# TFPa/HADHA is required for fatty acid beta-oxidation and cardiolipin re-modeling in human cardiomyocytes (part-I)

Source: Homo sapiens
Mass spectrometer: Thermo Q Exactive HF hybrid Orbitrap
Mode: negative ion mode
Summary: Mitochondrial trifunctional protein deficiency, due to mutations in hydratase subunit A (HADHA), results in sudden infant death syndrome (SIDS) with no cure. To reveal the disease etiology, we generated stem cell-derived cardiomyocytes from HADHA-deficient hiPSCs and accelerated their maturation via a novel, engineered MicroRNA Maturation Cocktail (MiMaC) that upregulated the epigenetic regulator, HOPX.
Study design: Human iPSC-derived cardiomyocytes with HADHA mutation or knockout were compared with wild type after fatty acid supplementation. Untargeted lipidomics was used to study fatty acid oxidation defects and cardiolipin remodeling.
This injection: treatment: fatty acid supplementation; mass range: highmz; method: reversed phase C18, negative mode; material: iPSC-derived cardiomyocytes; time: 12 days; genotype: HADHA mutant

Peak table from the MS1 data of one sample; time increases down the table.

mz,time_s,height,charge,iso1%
1832.892,276,3.3e4,1,69
1870.409,276,2.9e4,-,-
1855.400,276,2.1e4,-,-
1617.157,276,2.1e4,-,-
1887.401,276,2.0e4,2,116
1511.618,276,1.9e4,1,80
1433.605,276,1.0e5,2,192
1319.038,276,8.8e4,1,87
1851.912,276,6.4e4,1,59
1405.133,276,5.2e4,1,46
1839.394,276,5.1e4,2,112
1333.054,276,4.3e4,1,82
1828.404,276,4.2e4,2,164
1858.423,276,4.0e4,-,-
1535.151,276,3.9e4,1,40
1415.060,276,3.7e4,1,101
1508.181,276,3.7e4,1,99
1865.399,276,3.6e4,-,-
1876.405,276,3.2e4,1,110
1876.907,276,3.0e4,2,116
1873.914,276,2.8e4,-,-
1848.407,276,2.5e4,-,-
1882.411,276,2.4e4,1,108
1821.406,276,2.4e4,2,243
1579.144,276,2.3e4,-,-
1888.891,276,2.1e4,-,-
1526.131,276,2.0e4,-,-
1899.417,276,1.8e4,-,-
1836.905,277,1.0e5,1,79
1844.417,277,6.7e4,1,52
1805.908,277,6.0e4,-,-
1784.887,277,5.7e4,2,279
1439.060,277,5.2e4,-,-
1856.421,277,4.7e4,-,-
1481.113,277,3.6e4,-,-
1471.114,277,3.6e4,-,-
1845.905,277,3.3e4,-,-
1860.915,277,2.6e4,1,105
1453.622,277,2.6e4,-,-
1485.109,277,2.5e4,-,-
